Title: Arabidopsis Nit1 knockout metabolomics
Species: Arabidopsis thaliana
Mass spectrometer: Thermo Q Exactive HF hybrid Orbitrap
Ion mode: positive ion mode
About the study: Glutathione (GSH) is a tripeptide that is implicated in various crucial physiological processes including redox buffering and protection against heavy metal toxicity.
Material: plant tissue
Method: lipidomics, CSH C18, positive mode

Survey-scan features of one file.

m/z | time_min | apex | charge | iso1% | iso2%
791.5370 | 3.86 | 3.9e6 | - | - | -
146.3637 | 3.88 | 4.0e6 | - | - | -
602.4762 | 3.88 | 3.7e6 | - | - | -
233.1901 | 3.88 | 3.1e6 | - | - | -
305.2113 | 3.88 | 2.7e6 | - | - | -
146.6109 | 3.88 | 2.1e6 | - | - | -
128.0620 | 3.88 | 1.9e6 | - | - | -
131.0855 | 3.88 | 1.9e6 | - | - | -
834.6137 | 3.88 | 1.7e6 | - | - | -
215.1794 | 3.88 | 1.6e6 | - | - | -
146.6143 | 3.88 | 1.5e6 | - | - | -
353.2687 | 3.88 | 1.5e6 | - | - | -
261.2212 | 3.88 | 1.4e6 | - | - | -
461.3262 | 3.88 | 1.3e6 | - | - | -
129.0698 | 3.88 | 6.2e5 | - | - | -
337.2744 | 3.88 | 2.8e6 | - | - | -
333.2425 | 3.88 | 2.6e6 | - | - | -
489.3574 | 3.88 | 8.4e5 | - | - | -
475.3422 | 3.89 | 2.1e6 | - | - | -
309.2423 | 3.89 | 2.1e6 | - | - | -
469.2800 | 3.89 | 2.0e6 | - | - | -
304.2138 | 3.89 | 9.5e5 | - | - | -
501.3586 | 3.89 | 7.0e5 | - | - | -
515.3735 | 3.90 | 2.5e6 | - | - | -
597.4872 | 3.90 | 2.1e6 | - | - | -
194.8876 | 3.92 | 4.9e6 | - | - | -
779.4563 | 3.92 | 4.6e6 | - | - | -
195.1380 | 3.92 | 1.1e6 | - | - | -
184.0734 | 3.93 | 2.7e6 | - | - | -
304.2084 | 3.93 | 1.2e6 | - | - | -
775.5372 | 3.94 | 2.4e6 | 1 | 49 | -
153.3714 | 3.94 | 6.1e5 | - | - | -
238.9079 | 3.95 | 3.0e6 | - | - | -
710.4763 | 3.95 | 3.0e6 | 1 | 49 | -
826.5956 | 3.95 | 1.5e6 | - | - | -
153.3679 | 3.95 | 1.2e6 | - | - | -
830.5554 | 3.95 | 1.1e6 | 1 | 51 | -
216.0950 | 3.96 | 7.0e5 | - | - | -
983.6482 | 3.96 | 5.7e5 | - | - | -
822.5655 | 3.97 | 3.8e6 | 1 | 50 | -
411.7860 | 3.97 | 2.5e6 | 2 | 51 | -
774.5642 | 3.97 | 8.5e5 | - | - | -
752.5316 | 3.97 | 3.6e6 | 1 | 37 | -
208.6313 | 3.97 | 1.6e6 | - | - | -
591.4981 | 3.97 | 1.6e6 | 1 | 49 | -
588.4628 | 3.97 | 1.3e6 | - | - | -
208.6374 | 3.97 | 1.1e6 | - | - | -
808.5493 | 3.97 | 8.8e5 | - | - | -
208.8822 | 3.97 | 7.9e5 | - | - | -
827.5998 | 3.97 | 7.6e5 | - | - | -
142.8654 | 3.98 | 4.1e6 | - | - | -
190.1303 | 3.98 | 3.8e6 | - | - | -
142.8690 | 3.98 | 2.6e6 | - | - | -
190.3754 | 3.98 | 2.5e6 | - | - | -
311.2584 | 3.98 | 2.1e6 | - | - | -
830.5927 | 3.98 | 1.9e6 | 1 | 52 | -
787.5233 | 3.98 | 1.8e6 | - | - | -
415.2247 | 3.98 | 1.6e6 | 1 | 35 | -
190.3810 | 3.98 | 1.6e6 | - | - | -
143.1162 | 3.98 | 1.5e6 | - | - | -
792.5262 | 3.98 | 1.5e6 | 1 | 67 | -
465.2615 | 3.98 | 1.4e6 | - | - | -
185.8682 | 3.98 | 1.2e6 | - | - | -
725.4750 | 3.98 | 1.2e6 | - | - | -
143.1197 | 3.98 | 1.1e6 | - | - | -
447.2512 | 3.98 | 9.8e5 | - | - | -
630.5102 | 3.98 | 9.1e5 | 1 | 63 | -
185.8734 | 3.98 | 8.8e5 | - | - | -
489.2620 | 3.98 | 7.6e5 | - | - | -
186.1192 | 3.98 | 5.8e5 | - | - | -
716.5238 | 3.99 | 6.7e5 | - | - | -
186.1239 | 3.99 | 4.3e5 | - | - | -
800.5809 | 4.00 | 4.6e5 | - | - | -
507.2726 | 4.00 | 4.3e5 | - | - | -
760.4481 | 4.01 | 2.8e6 | - | - | -
812.5259 | 4.01 | 6.2e5 | - | - | -
214.1017 | 4.01 | 1.1e6 | - | - | -
765.4720 | 4.02 | 4.5e6 | 1 | 48 | 14
366.3733 | 4.02 | 3.6e6 | 1 | 27 | -
424.7938 | 4.02 | 3.3e6 | 2 | 59 | -
861.5607 | 4.02 | 3.0e6 | - | - | -
392.2880 | 4.02 | 1.9e6 | - | - | -
341.3055 | 4.02 | 1.9e6 | 1 | 21 | -
433.3316 | 4.02 | 1.7e6 | 1 | 21 | -
764.0176 | 4.02 | 1.4e6 | 1 | 41 | -
143.3687 | 4.02 | 9.1e5 | - | - | -
714.5153 | 4.02 | 9.1e5 | - | - | -
212.6324 | 4.02 | 9.0e5 | - | - | -
191.6311 | 4.02 | 7.4e5 | - | - | -
143.3726 | 4.02 | 6.6e5 | - | - | -
814.5609 | 4.02 | 6.4e5 | - | - | -
789.5895 | 4.02 | 6.1e5 | - | - | -
919.5570 | 4.02 | 5.8e5 | - | - | -
611.4678 | 4.02 | 4.8e5 | - | - | -
212.8835 | 4.02 | 4.8e5 | - | - | -
844.5687 | 4.02 | 4.7e5 | - | - | -
143.6203 | 4.02 | 4.4e5 | - | - | -
184.1196 | 4.03 | 1.5e6 | - | - | -
429.3732 | 4.03 | 1.1e6 | - | - | -
338.3420 | 4.03 | 6.4e5 | - | - | -
359.3161 | 4.03 | 6.2e5 | - | - | -
392.7784 | 4.04 | 3.1e6 | 2 | 46 | -
859.5344 | 4.04 | 2.6e6 | - | - | -
942.6157 | 4.04 | 2.1e6 | 1 | 62 | -
750.5070 | 4.04 | 2.0e6 | 1 | 53 | -
772.5483 | 4.04 | 1.6e6 | 1 | 54 | -
806.5433 | 4.04 | 1.2e6 | 1 | 62 | -
862.5597 | 4.04 | 9.8e5 | - | - | -
537.4154 | 4.04 | 8.4e5 | 1 | 32 | -
758.4728 | 4.04 | 7.8e5 | - | - | -
209.0810 | 4.04 | 5.3e5 | - | - | -
816.5392 | 4.04 | 4.6e5 | 1 | 73 | -
855.5001 | 4.05 | 1.3e6 | 1 | 56 | -
802.5953 | 4.05 | 8.4e5 | 1 | 57 | -
947.5711 | 4.05 | 6.8e5 | - | - | -
824.5396 | 4.05 | 5.8e5 | 1 | 32 | -
182.1275 | 4.05 | 5.4e5 | - | - | -
159.0112 | 4.05 | 5.2e5 | - | - | -
187.0618 | 4.05 | 9.4e5 | - | - | -
171.1493 | 4.05 | 4.6e5 | - | - | -
131.1625 | 4.06 | 1.1e6 | - | - | -
881.5171 | 4.06 | 5.5e5 | 1 | 54 | -
783.5028 | 4.07 | 4.5e6 | 1 | 52 | -
904.6006 | 4.07 | 4.2e6 | 1 | 54 | 16
820.5499 | 4.07 | 4.1e6 | 1 | 55 | -
160.0758 | 4.07 | 2.8e6 | 1 | 9 | -
410.7784 | 4.07 | 1.3e6 | 2 | 48 | -
599.4684 | 4.07 | 1.1e6 | 1 | 38 | -
960.5753 | 4.07 | 9.9e5 | - | - | -
478.3898 | 4.07 | 5.0e5 | - | - | -
622.4452 | 4.08 | 1.1e6 | 1 | 29 | -
258.0979 | 4.08 | 5.0e5 | - | - | -
214.1017 | 4.08 | 1.1e6 | - | - | -
200.0739 | 4.08 | 7.4e5 | - | - | -
214.1056 | 4.08 | 5.9e5 | - | - | -
939.5497 | 4.09 | 4.6e6 | 1 | 74 | 36
742.5382 | 4.09 | 3.3e6 | 1 | 34 | 7
959.5714 | 4.09 | 2.2e6 | - | - | -
236.1678 | 4.09 | 1.7e6 | - | - | -
780.4808 | 4.09 | 1.6e6 | 1 | 43 | 13
726.5073 | 4.09 | 7.0e5 | 1 | 47 | -
816.5762 | 4.09 | 6.8e5 | 1 | 46 | -
757.4875 | 4.09 | 6.3e5 | - | - | -
752.5318 | 4.09 | 6.3e5 | 1 | 57 | -
832.5705 | 4.09 | 6.3e5 | 1 | 47 | -
561.4161 | 4.09 | 5.3e5 | 1 | 35 | -
722.5344 | 4.10 | 1.7e6 | 1 | 44 | 14
561.4522 | 4.10 | 1.7e6 | 1 | 40 | -
561.4883 | 4.10 | 9.2e5 | 1 | 50 | -
838.5452 | 4.10 | 6.8e5 | 1 | 39 | -
798.5652 | 4.10 | 6.6e5 | 1 | 58 | -
748.5480 | 4.10 | 6.1e5 | 1 | 38 | -
436.3425 | 4.10 | 6.0e5 | 1 | 31 | -
800.5808 | 4.10 | 5.1e5 | 1 | 61 | -
187.0577 | 4.10 | 5.0e5 | - | - | -
774.5065 | 4.10 | 4.7e5 | - | - | -
786.5253 | 4.10 | 4.6e5 | - | - | -
413.2665 | 4.10 | 4.5e5 | 1 | 30 | -
761.4629 | 4.10 | 4.4e5 | - | - | -
228.1053 | 4.10 | 4.4e5 | - | - | -
206.0896 | 4.11 | 7.3e5 | - | - | -
366.2643 | 4.11 | 9.1e5 | - | - | -
247.1669 | 4.11 | 4.6e5 | - | - | -
403.7706 | 4.12 | 2.3e6 | 2 | 52 | -
301.1411 | 4.12 | 1.7e6 | 1 | 17 | -
806.5335 | 4.12 | 1.3e6 | 1 | 56 | -
717.4478 | 4.12 | 7.9e5 | - | - | -
795.5032 | 4.13 | 1.4e6 | 1 | 45 | 19
785.5144 | 4.13 | 9.2e5 | - | - | -
300.1449 | 4.13 | 9.0e5 | - | - | -
156.1133 | 4.13 | 7.7e5 | - | - | -
350.2545 | 4.13 | 6.0e5 | - | - | -
724.4921 | 4.14 | 3.2e6 | 1 | 35 | -
324.2173 | 4.14 | 2.2e6 | 1 | 21 | -
188.6313 | 4.14 | 2.0e6 | - | - | -
750.5056 | 4.14 | 1.9e6 | 1 | 31 | -
188.6367 | 4.14 | 1.2e6 | - | - | -
188.8821 | 4.14 | 9.0e5 | - | - | -
714.4987 | 4.14 | 8.7e5 | - | - | -
695.4649 | 4.14 | 7.5e5 | 1 | 50 | -
182.1275 | 4.14 | 7.4e5 | - | - | -
802.5958 | 4.14 | 7.1e5 | - | - | -
772.5497 | 4.14 | 5.6e5 | - | - | -
376.3426 | 4.14 | 5.4e5 | - | - | -
242.1210 | 4.14 | 5.4e5 | - | - | -
188.8875 | 4.14 | 5.3e5 | - | - | -
973.5856 | 4.14 | 5.2e5 | - | - | -
689.5356 | 4.14 | 5.0e5 | - | - | -
188.0550 | 4.14 | 4.9e5 | - | - | -
182.1327 | 4.14 | 4.8e5 | - | - | -
308.2076 | 4.14 | 4.3e5 | - | - | -
776.2328 | 4.14 | 3.3e6 | 1 | 70 | 60
790.5489 | 4.14 | 2.8e6 | 1 | 52 | 75
194.1542 | 4.14 | 1.8e6 | - | - | -
909.5539 | 4.14 | 8.2e5 | - | - | -
716.5245 | 4.14 | 7.8e5 | 1 | 54 | -
893.5893 | 4.14 | 7.6e5 | 1 | 68 | -
968.6318 | 4.14 | 7.3e5 | 1 | 67 | -
521.4572 | 4.14 | 6.0e5 | 1 | 29 | -
812.5792 | 4.14 | 5.7e5 | 1 | 49 | -
